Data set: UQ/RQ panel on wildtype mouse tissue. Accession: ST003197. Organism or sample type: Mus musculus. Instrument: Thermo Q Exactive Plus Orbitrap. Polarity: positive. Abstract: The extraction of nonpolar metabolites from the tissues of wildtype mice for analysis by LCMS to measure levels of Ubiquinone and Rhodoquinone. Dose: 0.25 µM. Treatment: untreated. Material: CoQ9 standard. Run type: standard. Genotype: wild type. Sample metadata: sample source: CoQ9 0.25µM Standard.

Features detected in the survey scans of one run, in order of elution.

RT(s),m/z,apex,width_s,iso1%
541,769.596,2.9e4,10,-
541,904.675,2.4e4,4,-
541,791.546,2.0e4,2,-
541,812.615,2.0e4,2,-
541,853.720,2.0e4,2,-
541,878.750,1.9e4,2,-
541,659.531,1.9e4,6,-
541,784.575,1.9e4,1,-
541,648.480,1.8e4,3,-
541,770.611,1.8e4,4,-
541,758.583,1.7e4,1,-
541,838.614,1.7e4,1,-
542,827.610,2.5e4,1,-
542,930.682,2.2e4,1,-
542,823.577,2.1e4,1,-
542,631.470,2.1e4,2,-
542,829.632,2.1e4,2,-
542,746.555,1.6e4,3,-
542,787.579,3.3e4,1,-
542,842.691,2.7e4,2,-
542,802.595,2.1e4,4,-
542,604.617,2.1e4,2,-
542,948.709,1.7e4,1,-
542,771.601,2.3e4,3,-
542,751.523,1.7e4,6,-
542,880.660,2.8e4,2,-
542,946.734,2.2e4,2,-
542,890.783,1.7e4,2,-
543,621.435,3.4e4,15,-
543,829.627,2.6e4,2,-
543,845.608,2.2e4,7,-
543,672.538,2.1e4,1,-
543,761.579,2.0e4,10,-
543,970.729,1.7e4,7,-
543,903.644,3.7e4,2,-
543,835.581,2.9e4,2,-
543,825.581,2.9e4,3,-
543,760.575,2.5e4,23,-
543,821.613,2.1e4,1,-
543,737.532,1.7e4,1,-
543,651.450,1.7e4,11,-
543,847.614,1.7e4,1,-
543,854.627,1.6e4,2,-
543,928.709,3.5e4,7,-
543,809.577,3.4e4,4,-
543,955.731,2.8e4,5,-
543,954.726,2.7e4,4,-
543,814.626,2.6e4,3,-
543,769.591,2.3e4,2,-
543,635.461,2.0e4,2,-
543,928.722,3.9e4,3,-
543,840.679,3.9e4,11,-
543,952.708,3.7e4,8,-
543,858.671,3.3e4,12,-
543,942.720,3.3e4,7,-
543,944.719,3.3e4,11,-
543,963.732,3.1e4,2,-
543,843.717,3.1e4,11,-
543,965.718,3.1e4,6,-
543,673.488,3.0e4,9,-
543,955.712,3.0e4,1,-
543,775.576,3.0e4,23,57
543,605.418,3.0e4,12,-
543,856.650,2.9e4,3,-
543,819.597,2.9e4,16,-
543,877.742,2.9e4,10,-
543,759.562,2.9e4,7,-
543,793.575,2.9e4,5,-
543,880.625,2.9e4,1,-
543,861.604,2.7e4,2,49
543,948.690,2.7e4,3,-
543,967.713,2.6e4,10,79
543,815.631,2.6e4,2,-
543,961.716,2.6e4,6,79
543,902.715,2.6e4,2,-
543,614.808,2.5e4,8,-
543,675.502,2.4e4,8,-
543,646.759,2.4e4,15,-
543,604.608,2.4e4,11,-
543,957.709,2.3e4,5,59
543,688.531,2.3e4,13,-
543,703.401,2.3e4,8,-
543,833.601,2.0e4,16,-
543,853.720,2.0e4,4,-
543,971.729,1.8e4,3,87
543,828.619,1.7e4,1,-
543,945.718,3.8e4,7,-
543,837.597,3.6e4,6,59
543,888.779,3.4e4,1,-
543,649.449,3.2e4,3,-
543,859.683,3.1e4,16,-
543,757.590,2.7e4,3,-
543,759.571,2.6e4,3,-
543,864.644,2.5e4,7,-
543,693.470,2.2e4,4,37
543,703.418,2.1e4,2,-
543,687.437,2.1e4,6,-
543,631.469,2.0e4,4,-
543,812.615,1.9e4,3,-
543,714.746,1.8e4,7,-
